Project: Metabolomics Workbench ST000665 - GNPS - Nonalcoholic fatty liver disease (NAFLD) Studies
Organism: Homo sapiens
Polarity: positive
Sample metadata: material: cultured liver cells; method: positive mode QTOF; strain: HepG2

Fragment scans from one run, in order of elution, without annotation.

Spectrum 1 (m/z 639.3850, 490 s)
265.252	6
266.256	5
313.274	8
314.277	7
339.288	75
340.291	69
366.308	6
603.532	16
604.532	100
622.544	16

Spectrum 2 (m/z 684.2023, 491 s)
147.066	1
207.034	3
221.084	5
267.002	2
281.051	3
341.018	17
355.069	12
400.986	2
429.087	28
684.200	100

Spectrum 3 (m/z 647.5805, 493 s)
262.253	24
263.256	19
264.269	5
265.272	4
280.264	4
339.290	4
365.305	3
555.510	4
611.592	12
629.602	100

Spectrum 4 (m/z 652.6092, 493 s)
59.063	6
327.290	27
328.294	5
339.290	44
342.308	9
343.310	6
353.305	38
365.306	19
617.549	100
635.556	15

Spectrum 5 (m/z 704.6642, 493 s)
59.064	15
184.074	39
185.076	4
589.515	3
628.606	3
631.530	3
644.541	2
669.579	7
687.581	16
704.659	100

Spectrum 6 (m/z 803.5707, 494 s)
116.968	2
125.001	2
184.074	100
185.077	23
186.078	8
195.037	39
662.609	2
785.676	4
801.106	3
803.579	8

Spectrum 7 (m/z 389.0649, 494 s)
116.969	31
134.979	4
152.989	2
195.037	100
329.008	1
371.057	17
389.068	6

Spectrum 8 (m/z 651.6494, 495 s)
59.063	21
327.290	7
328.294	6
341.306	17
342.310	17
350.277	3
593.596	10
616.537	14
634.545	7
651.648	100

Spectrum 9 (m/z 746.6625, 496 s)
83.087	2
100.113	32
184.073	25
347.226	2
348.230	2
552.610	13
605.549	44
629.598	2
686.511	7
746.662	100

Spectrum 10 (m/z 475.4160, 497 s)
107.049	84
121.065	10
149.058	99
163.114	39
167.070	52
307.118	12
419.236	13
419.330	16
419.352	100
475.416	63

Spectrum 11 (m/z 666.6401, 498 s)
314.277	10
339.289	18
340.292	31
341.297	23
365.302	12
366.308	17
367.312	15
631.555	100
648.624	25
649.566	33

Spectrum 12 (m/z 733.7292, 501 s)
59.062	7
184.073	100
185.076	15
250.251	14
321.210	8
335.226	8
598.589	8
616.599	99
634.609	32
673.506	24
